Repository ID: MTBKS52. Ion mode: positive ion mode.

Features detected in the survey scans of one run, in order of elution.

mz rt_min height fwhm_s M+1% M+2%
477.145 4.85 1.4e1 4 - -
495.145 4.87 3.7e1 4 - -
812.670 4.87 3.0e1 3 - -
1596.344 4.87 2.2e1 3 - -
1264.344 4.87 1.8e1 3 - -
145.927 4.87 1.6e1 5 - -
1594.343 4.88 4.8e1 3 - -
827.143 4.88 3.7e1 4 - -
772.527 4.88 2.9e1 4 - -
414.069 4.88 2.2e1 5 - -
870.119 4.88 1.8e1 4 - -
413.066 4.89 4.3e1 4 - -
624.275 4.89 1.5e1 3 - -
386.131 4.90 2.9e1 3 - -
403.149 4.90 1.2e1 6 - -
128.951 4.92 5.4e1 5 - -
114.967 4.92 1.6e1 6 - -
677.189 4.93 3.4e1 4 - -
186.961 4.94 4.5e1 6 - -
115.962 4.94 1.8e1 9 - -
112.961 4.95 1.9e1 6 - -
717.201 4.96 2.4e1 3 - -
111.985 4.96 3.2e1 10 - -
182.191 4.97 5.2e1 5 - -
355.118 4.97 4.0e1 4 - -
495.124 4.97 2.9e1 4 - -
112.019 4.97 1.9e1 5 - -
143.962 4.98 1.5e1 3 - -
139.988 4.99 1.2e1 4 - -
112.016 5.00 2.5e1 8 - -
145.929 5.00 1.3e1 7 - -
534.201 5.01 1.8e1 4 - -
100.508 5.01 1.7e1 10 - -
596.163 5.01 2.5e1 4 - -
145.934 5.01 2.2e1 10 - -
510.232 5.02 4.7e1 2 - -
661.174 5.03 2.8e1 3 - -
570.313 5.03 2.4e1 2 - -
207.104 5.03 2.3e1 3 - -
112.957 5.03 1.7e1 5 - -
802.213 5.03 1.6e1 4 - -
569.317 5.04 5.3e1 4 - -
701.164 5.04 2.4e1 2 - -
493.133 5.05 3.0e1 4 - -
141.961 5.06 5.4e1 18 - -
656.204 5.06 2.0e1 4 - -
331.081 5.07 3.0e1 5 - -
111.981 5.07 2.1e1 4 - -
169.978 5.07 1.7e1 9 - -
157.998 5.07 1.4e1 2 - -
131.090 5.07 1.2e1 4 - -
347.078 5.09 6.7e1 3 - -
510.125 5.09 1.3e1 2 - -
114.971 5.11 1.3e1 6 - -
115.966 5.12 2.0e1 11 - -
158.006 5.12 1.4e1 3 - -
177.055 5.12 2.7e1 4 - -
128.953 5.13 6.8e1 18 - -
159.962 5.13 1.3e1 6 - -
787.215 5.14 3.6e1 4 - -
594.263 5.15 3.6e1 2 - -
112.959 5.15 1.4e1 5 - -
154.987 5.15 1.4e1 4 - -
186.958 5.18 4.2e1 12 - -
799.169 5.18 3.2e1 3 - -
158.003 5.19 1.3e1 7 - -
503.192 5.21 2.5e1 3 - -
112.016 5.22 2.8e1 4 - -
357.142 5.22 2.2e1 3 - -
341.133 5.22 1.4e1 4 - -
209.156 5.23 5.3e1 3 - -
156.971 5.23 1.5e1 9 - -
105.034 5.23 2.8e1 3 - -
778.243 5.23 1.9e1 2 - -
123.044 5.24 1.4e1 3 - -
891.177 5.26 6.0e1 4 59 -
110.018 5.26 1.9e1 15 - -
843.169 5.26 1.3e1 3 - -
1040.174 5.28 3.3e1 4 - -
154.991 5.28 1.4e1 4 - -
522.248 5.29 4.2e1 6 27 -
1007.249 5.29 3.4e1 4 - -
829.182 5.30 6.9e1 5 40 -
633.076 5.30 3.7e1 3 - -
771.234 5.30 2.5e1 4 - -
1041.180 5.31 2.7e1 3 - -
186.961 5.33 4.3e1 5 - -
211.097 5.34 2.0e1 4 - -
845.214 5.34 5.0e1 3 - -
111.983 5.34 2.3e1 16 - -
143.961 5.34 1.5e1 5 - -
393.188 5.35 7.0e1 3 - -
133.101 5.35 5.5e1 3 - -
195.136 5.35 3.9e1 3 - -
137.098 5.35 2.3e1 3 - -
159.965 5.36 1.7e1 9 - -
185.120 5.39 1.3e1 5 - -
835.263 5.40 3.4e1 4 - -
111.984 5.40 2.6e1 12 - -
520.227 5.41 2.8e1 5 34 -
